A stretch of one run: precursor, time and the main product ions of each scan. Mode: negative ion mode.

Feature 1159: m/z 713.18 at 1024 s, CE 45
strong (>30%): 713.18 669.19 423.65 184.21
medium (5-30%): 591.10 544.07 438.10 372.38 114.23 103.67

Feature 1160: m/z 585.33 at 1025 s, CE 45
strong (>30%): 159.08
medium (5-30%): 467.66 238.88 215.35 193.62 149.68 129.71 126.78 111.79 103.15

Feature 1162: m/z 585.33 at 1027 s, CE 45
strong (>30%): 585.32 541.46 465.67 404.27 363.54 190.05 159.08 124.56 124.31 100.85

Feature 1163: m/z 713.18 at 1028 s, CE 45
strong (>30%): 713.18 669.17 326.29 300.33 263.48 252.27 200.92 197.53 187.30 171.96

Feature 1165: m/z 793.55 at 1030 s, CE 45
strong (>30%): 793.55
medium (5-30%): 774.41 499.71 486.12 440.86 340.38 232.98 199.80 144.75 108.98

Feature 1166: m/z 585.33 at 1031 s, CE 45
strong (>30%): 529.42 435.34 284.75 260.33 159.08 112.22
medium (5-30%): 507.50 350.58 149.47 106.00

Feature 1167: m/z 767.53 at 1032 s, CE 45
strong (>30%): 767.53 617.85 594.98 357.63 356.65 321.09 213.52 159.69 141.59 128.22

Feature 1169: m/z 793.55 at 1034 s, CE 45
strong (>30%): 793.54 738.11 605.94 503.46 403.68 282.35 279.23 213.68 207.29 158.20

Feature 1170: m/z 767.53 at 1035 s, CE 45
strong (>30%): 767.52 546.44 368.71 309.79 185.15 156.86 132.90 124.73 119.36 102.76

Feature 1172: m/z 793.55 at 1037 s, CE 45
strong (>30%): 793.55 156.39
medium (5-30%): 690.01 214.88 187.05 146.81 140.60 133.36 117.61 114.94

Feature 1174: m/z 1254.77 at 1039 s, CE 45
strong (>30%): 1129.38 884.37 626.72 577.91 482.90 378.37 233.66 218.25 190.97 131.26

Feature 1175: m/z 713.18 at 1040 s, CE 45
strong (>30%): 713.18 669.19 218.09
medium (5-30%): 589.59 253.81 201.71 148.96 142.65 136.09 122.78

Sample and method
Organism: Hevea spruceana
Instrument: Thermo LTQ XL
Sample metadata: material: latex; method: negative mode, reversed phase C18; chromatography: Reversed phase; CERI L-column3 C18 Metal-Free column (100 x 2mm, 2µm); sample source: Latex; species: H. spruceana
Title: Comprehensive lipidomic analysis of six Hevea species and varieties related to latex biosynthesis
